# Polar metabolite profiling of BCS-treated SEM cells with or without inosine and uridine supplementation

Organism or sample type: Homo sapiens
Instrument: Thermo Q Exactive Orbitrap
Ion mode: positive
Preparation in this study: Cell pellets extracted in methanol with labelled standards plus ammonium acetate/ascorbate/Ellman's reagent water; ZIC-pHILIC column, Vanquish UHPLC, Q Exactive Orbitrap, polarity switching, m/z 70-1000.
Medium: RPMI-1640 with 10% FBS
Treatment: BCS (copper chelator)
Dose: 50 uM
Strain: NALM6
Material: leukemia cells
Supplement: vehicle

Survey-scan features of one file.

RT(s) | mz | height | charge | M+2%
647 | 290.098 | 7.9e4 | - | -
647 | 415.028 | 7.1e4 | - | -
647 | 189.051 | 7.1e4 | - | -
647 | 160.097 | 6.8e4 | - | -
647 | 237.164 | 6.8e4 | - | -
647 | 143.040 | 6.6e4 | - | -
647 | 408.006 | 6.5e4 | - | -
647 | 398.073 | 6.1e4 | - | -
647 | 426.123 | 6.0e4 | - | -
648 | 88.112 | 2.5e5 | - | -
648 | 291.082 | 2.2e5 | - | -
648 | 261.037 | 2.2e5 | - | -
648 | 230.027 | 1.7e5 | - | -
648 | 409.110 | 1.3e5 | - | -
648 | 445.111 | 1.2e5 | - | -
648 | 570.457 | 7.9e4 | - | -
648 | 525.089 | 7.7e4 | - | -
648 | 204.087 | 7.4e4 | - | -
650 | 340.080 | 6.0e5 | 1 | -
650 | 232.043 | 3.3e5 | - | -
650 | 598.000 | 8.6e4 | - | -
650 | 705.795 | 8.1e4 | - | -
650 | 268.103 | 7.5e4 | - | -
651 | 333.042 | 3.3e5 | - | -
651 | 445.382 | 1.4e5 | - | -
651 | 138.066 | 1.2e5 | - | -
651 | 449.034 | 8.6e4 | - | -
651 | 141.066 | 6.6e4 | - | -
652 | 392.062 | 1.1e5 | - | -
652 | 365.103 | 8.5e4 | - | -
652 | 435.219 | 6.8e4 | - | -
653 | 238.038 | 7.4e5 | - | -
653 | 427.100 | 2.5e5 | - | -
653 | 740.010 | 1.2e5 | - | -
653 | 407.081 | 8.1e4 | - | -
653 | 870.307 | 7.8e4 | - | -
653 | 166.061 | 7.7e4 | - | -
653 | 426.103 | 7.3e4 | - | -
654 | 617.822 | 3.9e5 | 2 | -
654 | 291.032 | 2.6e5 | - | -
654 | 338.071 | 2.3e5 | - | -
654 | 450.066 | 1.4e5 | - | -
654 | 444.079 | 1.3e5 | - | -
654 | 214.032 | 8.7e4 | - | -
654 | 359.058 | 8.3e4 | - | -
654 | 337.087 | 7.7e4 | - | -
654 | 183.102 | 6.0e4 | - | -
654 | 147.055 | 5.2e4 | - | -
655 | 231.097 | 6.2e5 | - | -
655 | 321.092 | 5.2e5 | - | -
655 | 257.077 | 4.7e5 | - | -
655 | 746.097 | 4.2e5 | 1 | -
655 | 364.098 | 4.2e5 | - | -
655 | 319.077 | 3.8e5 | - | -
655 | 296.097 | 3.6e5 | - | -
655 | 249.108 | 3.6e5 | - | -
655 | 239.066 | 3.2e5 | - | -
655 | 303.082 | 2.8e5 | - | -
655 | 477.085 | 2.5e5 | - | -
655 | 376.098 | 1.5e5 | - | -
655 | 432.055 | 1.4e5 | - | -
655 | 706.511 | 1.4e5 | - | -
655 | 195.077 | 1.2e5 | - | -
655 | 91.054 | 1.1e5 | - | -
655 | 242.066 | 9.1e4 | - | -
655 | 214.071 | 9.0e4 | - | -
655 | 168.065 | 7.0e4 | - | -
655 | 246.001 | 6.3e4 | - | -
655 | 155.081 | 6.2e4 | - | -
655 | 135.102 | 6.1e4 | - | -
655 | 454.119 | 5.8e4 | - | -
655 | 502.243 | 5.4e4 | - | -
657 | 559.199 | 8.5e5 | 1 | -
657 | 347.072 | 3.2e5 | - | -
657 | 328.087 | 2.4e5 | - | -
657 | 356.082 | 2.3e5 | - | -
657 | 233.026 | 2.2e5 | - | -
657 | 303.032 | 2.1e5 | - | -
657 | 618.448 | 1.3e5 | - | -
657 | 467.026 | 9.4e4 | - | -
657 | 400.305 | 7.7e4 | - | -
657 | 255.008 | 6.2e4 | - | -
658 | 706.225 | 2.7e5 | - | -
658 | 76.039 | 7.7e4 | - | -
658 | 349.016 | 7.7e4 | - | -
658 | 211.019 | 7.0e4 | - | -
658 | 86.096 | 6.6e4 | - | -
658 | 309.094 | 6.2e4 | - | -
659 | 177.087 | 5.7e5 | - | -
659 | 465.031 | 2.5e5 | - | -
659 | 507.098 | 1.4e5 | - | -
659 | 348.056 | 1.3e5 | - | -
659 | 296.623 | 7.8e4 | - | -
660 | 225.072 | 4.5e5 | - | -
660 | 229.045 | 2.2e5 | - | -
660 | 174.998 | 1.1e5 | - | -
660 | 345.042 | 1.0e5 | - | -
660 | 592.239 | 8.0e4 | - | -
660 | 200.041 | 6.9e4 | - | -
660 | 314.108 | 6.4e4 | - | -
660 | 100.039 | 5.8e4 | - | -
661 | 123.040 | 7.3e5 | 1 | 17
661 | 307.077 | 6.1e5 | 1 | -
661 | 706.081 | 2.9e5 | - | -
661 | 617.696 | 1.6e5 | - | -
661 | 529.080 | 1.0e5 | - | -
661 | 147.029 | 9.1e4 | - | -
661 | 320.108 | 9.1e4 | - | -
661 | 264.071 | 8.6e4 | - | -
661 | 286.055 | 8.5e4 | - | -
661 | 158.081 | 7.7e4 | - | -
661 | 301.991 | 7.6e4 | - | -
661 | 144.029 | 7.3e4 | - | -
661 | 164.091 | 7.1e4 | - | -
661 | 344.227 | 6.9e4 | - | -
663 | 190.035 | 5.8e5 | - | -
663 | 617.947 | 4.6e5 | - | -
663 | 590.089 | 3.2e5 | - | -
663 | 156.991 | 2.5e5 | - | -
663 | 228.975 | 1.9e5 | - | -
663 | 236.051 | 1.7e5 | - | -
663 | 82.014 | 1.3e5 | - | -
663 | 115.964 | 8.2e4 | - | -
663 | 283.175 | 7.9e4 | - | -
663 | 157.074 | 7.1e4 | - | -
663 | 142.050 | 6.3e4 | - | -
663 | 162.040 | 5.9e4 | - | -
663 | 144.138 | 5.7e4 | - | -
664 | 195.025 | 5.5e5 | 1 | 16
664 | 164.067 | 4.1e5 | - | -
664 | 157.989 | 1.2e5 | - | -
664 | 270.002 | 1.2e5 | - | -
664 | 158.986 | 9.8e4 | - | -
664 | 81.045 | 7.3e4 | - | -
664 | 166.065 | 6.9e4 | - | -
664 | 495.095 | 6.4e4 | - | -
664 | 294.116 | 5.7e4 | - | -
664 | 330.148 | 5.7e4 | - | -
665 | 619.165 | 2.9e5 | 1 | -
665 | 705.938 | 2.0e5 | - | -
665 | 613.158 | 1.6e5 | - | -
665 | 388.048 | 1.4e5 | - | -
665 | 229.973 | 7.8e4 | - | -
665 | 152.071 | 6.0e4 | - | -
665 | 470.114 | 5.7e4 | - | -
666 | 175.144 | 4.7e5 | - | -
666 | 310.087 | 1.2e5 | - | -
666 | 340.028 | 9.6e4 | - | -
666 | 230.971 | 8.8e4 | - | -
666 | 199.015 | 8.3e4 | - | -
666 | 212.055 | 6.3e4 | - | -
667 | 262.050 | 1.1e6 | 1 | -
667 | 618.198 | 3.5e5 | - | -
667 | 259.092 | 1.7e5 | - | -
667 | 204.154 | 1.5e5 | - | -
667 | 231.061 | 1.4e5 | - | -
667 | 117.113 | 8.2e4 | - | -
667 | 310.310 | 5.5e4 | - | -
668 | 270.058 | 2.2e5 | - | -
668 | 340.088 | 1.5e5 | - | -
668 | 213.088 | 8.6e4 | - | -
670 | 454.096 | 8.7e5 | 1 | -
670 | 476.078 | 1.1e5 | - | -
670 | 300.069 | 7.1e4 | - | -
670 | 384.295 | 6.9e4 | - | -
671 | 455.021 | 1.0e5 | - | -
671 | 134.118 | 6.5e4 | - | -
671 | 169.086 | 5.6e4 | - | -
672 | 411.113 | 1.1e5 | - | -
672 | 130.123 | 7.0e4 | - | -
672 | 206.066 | 6.1e4 | - | -
673 | 410.073 | 9.8e5 | 1 | -
673 | 245.076 | 5.6e5 | - | -
673 | 409.077 | 2.5e5 | - | -
673 | 432.042 | 8.4e4 | - | -
673 | 391.087 | 6.4e4 | - | -
673 | 143.045 | 6.4e4 | - | -
673 | 271.053 | 6.0e4 | - | -
673 | 407.081 | 5.5e4 | - | -
673 | 269.211 | 5.4e4 | - | -
674 | 427.087 | 5.6e5 | - | -
674 | 249.071 | 4.6e5 | - | -
674 | 618.072 | 3.7e5 | - | -
674 | 433.039 | 3.1e5 | 1 | -
674 | 188.116 | 1.5e5 | - | -
674 | 375.223 | 1.3e5 | - | -
674 | 333.021 | 7.5e4 | - | -
675 | 675.167 | 5.6e5 | 1 | -
675 | 444.379 | 5.0e5 | - | -
675 | 312.092 | 4.0e5 | - | -
675 | 428.384 | 1.3e5 | - | -
675 | 164.920 | 6.3e4 | - | -
677 | 183.029 | 1.7e5 | - | -
677 | 259.021 | 1.6e5 | - | -
677 | 441.101 | 6.4e4 | - | -
677 | 376.087 | 5.3e4 | - | -
678 | 231.097 | 3.4e5 | - | -
678 | 277.055 | 2.1e5 | - | -
678 | 249.108 | 1.8e5 | - | -
678 | 430.089 | 1.6e5 | - | -
678 | 275.087 | 1.4e5 | - | -
678 | 296.097 | 1.2e5 | - | -
678 | 213.087 | 9.5e4 | - | -
678 | 415.028 | 6.9e4 | - | -
678 | 568.094 | 6.8e4 | - | -
678 | 195.076 | 6.6e4 | - | -
678 | 148.080 | 5.9e4 | - | -
678 | 442.100 | 5.9e4 | - | -
678 | 212.106 | 5.3e4 | - | -
678 | 147.055 | 5.2e4 | - | -
679 | 706.654 | 8.6e4 | - | -
679 | 137.071 | 5.7e4 | - | -
679 | 570.457 | 5.2e4 | - | -
680 | 317.049 | 5.7e5 | 1 | -
680 | 365.082 | 3.2e5 | - | -
680 | 518.173 | 1.2e5 | - | -
680 | 274.055 | 1.1e5 | - | -
680 | 532.131 | 6.6e4 | - | -
680 | 531.971 | 5.6e4 | - | -
681 | 364.098 | 4.7e5 | 1 | -
681 | 486.109 | 1.0e5 | - | -
681 | 466.013 | 7.5e4 | - | -
681 | 287.039 | 5.6e4 | - | -
681 | 228.232 | 5.3e4 | - | -
683 | 386.081 | 6.4e4 | - | -
684 | 390.035 | 1.2e5 | - | -
685 | 357.042 | 2.6e5 | - | -
685 | 405.006 | 1.9e5 | - | -
685 | 477.368 | 8.7e4 | - | -
685 | 163.050 | 5.9e4 | - | -
685 | 407.081 | 5.7e4 | - | -
685 | 254.108 | 5.4e4 | - | -
686 | 297.056 | 3.1e5 | - | -
686 | 176.995 | 2.6e5 | - | -
686 | 621.066 | 1.7e5 | - | -
686 | 289.980 | 1.1e5 | - | -
686 | 163.133 | 7.5e4 | - | -
686 | 322.295 | 6.6e4 | - | -
686 | 290.977 | 6.5e4 | - | -
687 | 307.077 | 1.1e6 | - | -
687 | 389.032 | 8.2e5 | - | -
687 | 310.008 | 6.4e5 | - | -
687 | 256.030 | 2.5e5 | - | -
687 | 314.964 | 1.6e5 | - | -
687 | 331.007 | 9.2e4 | - | -
687 | 375.053 | 6.5e4 | - | -
688 | 444.031 | 8.9e5 | 1 | -
688 | 292.982 | 4.2e5 | - | -
688 | 621.943 | 1.1e5 | - | -
688 | 370.097 | 8.0e4 | - | -
688 | 112.087 | 5.8e4 | - | -
688 | 86.096 | 5.7e4 | - | -
688 | 280.100 | 5.2e4 | - | -
690 | 230.990 | 9.0e4 | - | -
690 | 335.060 | 8.8e4 | - | -
690 | 639.165 | 7.7e4 | - | -
690 | 409.111 | 7.2e4 | - | -
691 | 621.568 | 4.1e5 | - | -
691 | 484.975 | 3.5e5 | - | -
691 | 502.002 | 2.5e5 | - | -
691 | 506.944 | 2.0e5 | - | -
691 | 309.165 | 1.1e5 | - | -
691 | 391.109 | 8.1e4 | - | -
691 | 352.087 | 8.1e4 | - | -
691 | 178.071 | 6.4e4 | - | -
691 | 474.991 | 6.0e4 | - | -
692 | 547.972 | 1.8e5 | - | -
692 | 308.080 | 1.5e5 | - | -
692 | 269.029 | 1.1e5 | - | -
692 | 127.039 | 1.1e5 | - | -
692 | 440.962 | 9.8e4 | - | -
692 | 205.155 | 7.8e4 | - | -
692 | 496.960 | 6.7e4 | - | -
692 | 340.019 | 6.6e4 | - | -
692 | 426.966 | 6.4e4 | - | -
692 | 523.972 | 6.1e4 | - | -
692 | 695.082 | 5.8e4 | - | -
692 | 382.959 | 5.8e4 | - | -
692 | 114.066 | 5.1e4 | - | -
693 | 362.985 | 8.6e5 | 1 | -
693 | 621.442 | 4.7e5 | - | -
693 | 384.966 | 1.6e5 | - | -
693 | 400.969 | 1.6e5 | - | -
693 | 702.980 | 1.4e5 | - | -
693 | 363.066 | 1.3e5 | - | -
693 | 475.166 | 1.2e5 | - | -
693 | 828.757 | 8.6e4 | - | -
693 | 163.079 | 8.3e4 | - | -
693 | 724.962 | 7.1e4 | - | -
693 | 378.958 | 5.8e4 | - | -
693 | 109.028 | 5.6e4 | - | -
693 | 353.324 | 5.3e4 | - | -
694 | 264.071 | 1.2e5 | - | -
694 | 214.099 | 8.6e4 | - | -
694 | 482.934 | 7.6e4 | - | -
694 | 207.005 | 6.3e4 | - | -
694 | 184.082 | 5.7e4 | - | -
694 | 432.055 | 5.5e4 | - | -
694 | 445.110 | 5.2e4 | - | -
696 | 680.997 | 1.2e5 | - | -
696 | 160.097 | 5.8e4 | - | -
696 | 100.039 | 5.2e4 | - | -
697 | 606.084 | 5.1e5 | 1 | -
697 | 628.066 | 6.7e4 | - | -
697 | 214.032 | 5.2e4 | - | -
698 | 466.061 | 6.4e4 | - | -
699 | 621.818 | 1.2e5 | - | -
699 | 220.647 | 7.9e4 | - | -
700 | 416.001 | 6.3e4 | - | -
700 | 450.065 | 5.7e4 | - | -
700 | 212.106 | 5.3e4 | - | -
703 | 369.249 | 2.8e5 | 1 | -
703 | 398.995 | 1.5e5 | - | -
703 | 379.069 | 1.1e5 | - | -
703 | 371.013 | 9.9e4 | - | -
703 | 524.124 | 5.7e4 | - | -
704 | 383.021 | 5.9e5 | 1 | -
704 | 141.018 | 8.7e4 | - | -
704 | 621.944 | 8.1e4 | - | -
704 | 716.194 | 7.9e4 | - | -
704 | 488.124 | 7.1e4 | - | -
704 | 416.985 | 6.1e4 | - | -
705 | 320.061 | 2.6e5 | - | -
705 | 247.088 | 5.5e4 | - | -
706 | 266.050 | 8.7e5 | 1 | -
706 | 710.219 | 6.5e5 | - | -
706 | 378.066 | 6.3e5 | - | -
706 | 285.155 | 4.4e5 | 1 | -
706 | 621.317 | 4.4e5 | - | -
706 | 353.003 | 1.8e5 | - | -
707 | 249.024 | 6.1e5 | 1 | -
707 | 271.006 | 3.1e5 | - | -
707 | 382.078 | 3.1e5 | - | -
707 | 464.081 | 2.4e5 | - | -
707 | 505.960 | 1.8e5 | - | -
707 | 286.979 | 1.5e5 | - | -
707 | 393.290 | 5.4e4 | - | -
708 | 709.933 | 1.0e6 | - | -
708 | 709.790 | 7.2e5 | - | -
708 | 709.647 | 3.5e5 | 1 | -
708 | 710.506 | 2.5e5 | - | -
708 | 560.126 | 8.5e4 | - | -
708 | 993.104 | 8.4e4 | - | -
708 | 149.064 | 7.9e4 | - | -
708 | 147.080 | 7.1e4 | - | -
708 | 306.107 | 6.9e4 | - | -
708 | 197.056 | 6.2e4 | - | -
708 | 383.062 | 5.7e4 | - | -
710 | 710.363 | 5.2e5 | - | -
710 | 399.092 | 3.1e5 | - | -
710 | 483.991 | 2.9e5 | - | -
710 | 706.368 | 2.3e5 | - | -
710 | 245.077 | 1.7e5 | - | -
710 | 185.128 | 1.4e5 | - | -
710 | 381.082 | 7.8e4 | - | -
710 | 994.307 | 6.5e4 | - | -
710 | 585.122 | 5.9e4 | - | -
710 | 358.367 | 5.8e4 | - | -
711 | 633.160 | 5.3e5 | 1 | -
711 | 288.082 | 4.5e5 | 1 | -
711 | 159.040 | 4.2e5 | - | -
711 | 289.066 | 3.5e5 | - | -
711 | 993.706 | 2.4e5 | - | -
711 | 405.044 | 2.4e5 | - | -
711 | 611.177 | 2.2e5 | - | -
711 | 88.039 | 1.8e5 | - | -
711 | 270.071 | 1.3e5 | - | -
711 | 427.026 | 9.4e4 | - | -
711 | 131.045 | 9.4e4 | - | -
711 | 404.048 | 7.2e4 | - | -
711 | 448.024 | 7.1e4 | - | -
711 | 438.220 | 6.7e4 | - | -
711 | 350.057 | 6.2e4 | - | -
711 | 365.051 | 5.9e4 | - | -
711 | 516.120 | 5.8e4 | - | -
711 | 154.086 | 5.2e4 | - | -
712 | 344.048 | 7.1e5 | 1 | 8
712 | 828.256 | 5.3e5 | - | -
712 | 828.423 | 4.1e5 | - | -
712 | 823.594 | 1.1e5 | - | -
712 | 185.056 | 8.3e4 | - | -
713 | 993.305 | 1.8e5 | - | -
713 | 823.427 | 1.2e5 | - | -
713 | 578.136 | 5.3e4 | - | -
714 | 364.146 | 2.2e5 | - | -
714 | 215.081 | 1.2e5 | - | -
714 | 298.187 | 7.1e4 | - | -
714 | 446.095 | 6.3e4 | - | -
714 | 233.027 | 5.8e4 | - | -
715 | 993.506 | 2.4e5 | - | -
715 | 994.107 | 1.0e5 | - | -
715 | 712.219 | 5.5e4 | - | -
717 | 827.921 | 4.4e5 | 1 | -
717 | 993.907 | 1.6e5 | - | -
717 | 502.243 | 5.6e4 | - | -
718 | 828.757 | 1.8e5 | - | -
719 | 407.042 | 8.3e5 | 1 | -
719 | 828.089 | 4.8e5 | 2 | -
719 | 243.965 | 3.6e5 | - | -
719 | 480.098 | 2.3e5 | 1 | -
